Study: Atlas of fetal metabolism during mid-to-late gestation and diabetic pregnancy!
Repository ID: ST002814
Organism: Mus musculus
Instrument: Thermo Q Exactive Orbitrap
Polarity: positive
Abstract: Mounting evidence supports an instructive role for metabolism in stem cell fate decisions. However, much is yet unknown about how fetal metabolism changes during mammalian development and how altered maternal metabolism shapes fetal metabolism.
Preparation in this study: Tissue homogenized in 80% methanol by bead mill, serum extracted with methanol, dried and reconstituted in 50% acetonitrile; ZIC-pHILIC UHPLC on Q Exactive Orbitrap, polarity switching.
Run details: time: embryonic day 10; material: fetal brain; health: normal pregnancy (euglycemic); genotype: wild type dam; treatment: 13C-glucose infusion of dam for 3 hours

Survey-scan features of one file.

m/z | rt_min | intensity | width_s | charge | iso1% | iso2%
73.0654 | 4.90 | 1.4e4 | 32 | - | - | -
104.0532 | 4.96 | 2.1e5 | 29 | - | - | -
392.1473 | 4.96 | 8.4e4 | 32 | - | - | -
187.1075 | 4.96 | 8.2e4 | 35 | - | - | -
252.1623 | 4.96 | 7.1e4 | 29 | - | - | -
235.0801 | 4.96 | 6.0e4 | 178 | - | - | -
172.0400 | 4.96 | 4.8e4 | 19 | - | - | -
153.0681 | 4.96 | 4.5e4 | 19 | - | - | -
170.0421 | 4.96 | 4.0e4 | 25 | - | - | -
194.0222 | 4.96 | 3.9e4 | 19 | - | - | -
269.0875 | 4.96 | 3.4e4 | 32 | - | - | -
491.2525 | 4.96 | 2.8e4 | 19 | - | - | -
172.0600 | 4.96 | 2.5e4 | 25 | - | - | -
290.2682 | 4.96 | 2.2e4 | 170 | - | - | -
150.1066 | 5.01 | 1.8e5 | 29 | - | - | -
130.0498 | 5.01 | 1.6e5 | 52 | - | - | -
150.0520 | 5.01 | 1.3e5 | 25 | - | - | -
151.0577 | 5.01 | 1.0e5 | 25 | - | - | -
150.0111 | 5.01 | 1.0e5 | 25 | - | - | -
155.0448 | 5.01 | 7.7e4 | 35 | - | - | -
154.0718 | 5.01 | 7.6e4 | 29 | - | - | -
150.0835 | 5.01 | 5.7e4 | 16 | - | - | -
112.0871 | 5.01 | 5.6e4 | 308 | - | - | -
151.0551 | 5.01 | 5.5e4 | 29 | - | - | -
288.1912 | 5.01 | 3.7e4 | 38 | - | - | -
363.1412 | 5.01 | 2.5e4 | 25 | - | - | -
227.0787 | 5.06 | 1.8e5 | 19 | - | - | -
176.1280 | 5.06 | 9.6e4 | 54 | - | - | -
243.0527 | 5.06 | 9.3e4 | 16 | - | - | -
252.1437 | 5.06 | 2.8e4 | 64 | - | - | -
248.2515 | 5.06 | 2.4e4 | 16 | - | - | -
420.1966 | 5.06 | 2.4e4 | 44 | - | - | -
150.0386 | 5.11 | 1.8e5 | 32 | - | - | -
118.1050 | 5.11 | 1.4e5 | 13 | - | - | -
146.0599 | 5.11 | 7.5e4 | 25 | - | - | -
136.0425 | 5.11 | 6.7e4 | 22 | - | - | -
409.1860 | 5.11 | 6.4e4 | 16 | - | - | -
227.0634 | 5.11 | 4.5e4 | 22 | - | - | -
144.0806 | 5.11 | 4.5e4 | 22 | - | - | -
134.1007 | 5.11 | 2.7e4 | 29 | - | - | -
159.0915 | 5.11 | 2.6e4 | 32 | - | - | -
205.0652 | 5.11 | 2.6e4 | 19 | - | - | -
375.2017 | 5.11 | 2.5e4 | 13 | - | - | -
186.1235 | 5.11 | 2.4e4 | 41 | - | - | -
782.5660 | 5.11 | 2.2e4 | 41 | - | - | -
134.1352 | 5.11 | 2.0e4 | 19 | - | - | -
213.1229 | 5.17 | 1.9e5 | 84 | 1 | 14 | -
201.0867 | 5.17 | 9.5e4 | 19 | - | - | -
119.0161 | 5.17 | 8.1e4 | 25 | - | - | -
106.0501 | 5.17 | 7.4e4 | 25 | - | - | -
116.1073 | 5.17 | 6.8e4 | 29 | - | - | -
217.1179 | 5.17 | 5.5e4 | 41 | - | - | -
141.0294 | 5.17 | 4.7e4 | 29 | - | - | -
102.0554 | 5.17 | 4.2e4 | 32 | - | - | -
251.1960 | 5.17 | 4.0e4 | 16 | - | - | -
456.1027 | 5.17 | 2.9e4 | 45 | - | - | -
280.1384 | 5.17 | 2.4e4 | 22 | - | - | -
146.1649 | 5.17 | 2.1e4 | 13 | - | - | -
270.1447 | 5.17 | 1.7e4 | 19 | - | - | -
180.1018 | 5.17 | 1.7e4 | 48 | - | - | -
212.1488 | 5.17 | 1.4e4 | 35 | - | - | -
132.0655 | 5.22 | 1.8e5 | 29 | - | - | -
114.0552 | 5.22 | 1.5e5 | 29 | - | - | -
416.1841 | 5.22 | 1.4e5 | 29 | 1 | 26 | -
245.0157 | 5.22 | 8.6e4 | 41 | - | - | -
244.1175 | 5.22 | 3.2e4 | 51 | - | - | -
212.1162 | 5.22 | 2.8e4 | 54 | - | - | -
189.1483 | 5.22 | 1.8e4 | 57 | - | - | -
173.0807 | 5.22 | 1.6e4 | 13 | - | - | -
205.0818 | 5.27 | 1.4e5 | 29 | 1 | 17 | -
164.0916 | 5.27 | 8.2e4 | 84 | - | - | -
184.0714 | 5.27 | 7.3e4 | 29 | - | - | -
327.0072 | 5.27 | 6.8e4 | 48 | - | - | -
428.0803 | 5.27 | 4.6e4 | 13 | - | - | -
200.9789 | 5.27 | 4.5e4 | 16 | - | - | -
147.0762 | 5.27 | 3.7e4 | 64 | - | - | -
310.1755 | 5.27 | 2.2e4 | 29 | - | - | -
208.0919 | 5.27 | 2.1e4 | 25 | - | - | -
467.0421 | 5.27 | 2.0e4 | 29 | - | - | -
199.0633 | 5.27 | 1.8e4 | 22 | - | - | -
316.9849 | 5.27 | 1.5e4 | 19 | - | - | -
261.1440 | 5.33 | 2.1e5 | 25 | 1 | 11 | -
232.0940 | 5.33 | 9.2e4 | 16 | - | - | -
501.0555 | 5.33 | 7.8e4 | 19 | - | - | -
301.0107 | 5.33 | 7.7e4 | 32 | - | - | -
201.1273 | 5.33 | 7.2e4 | 29 | - | - | -
322.0518 | 5.33 | 7.2e4 | 19 | - | - | -
201.0216 | 5.33 | 6.8e4 | 25 | - | - | -
423.1820 | 5.33 | 6.0e4 | 150 | - | - | -
512.0984 | 5.33 | 4.5e4 | 25 | - | - | -
261.0841 | 5.33 | 4.0e4 | 19 | - | - | -
527.0521 | 5.33 | 3.8e4 | 22 | - | - | -
276.0838 | 5.33 | 3.8e4 | 16 | - | - | -
538.0949 | 5.33 | 3.3e4 | 32 | - | - | -
244.0744 | 5.33 | 3.1e4 | 25 | - | - | -
160.0603 | 5.33 | 3.0e4 | 22 | - | - | -
287.0149 | 5.33 | 2.8e4 | 29 | - | - | -
246.1098 | 5.33 | 2.7e4 | 16 | - | - | -
246.1332 | 5.33 | 2.7e4 | 45 | - | - | -
165.0309 | 5.33 | 2.7e4 | 22 | - | - | -
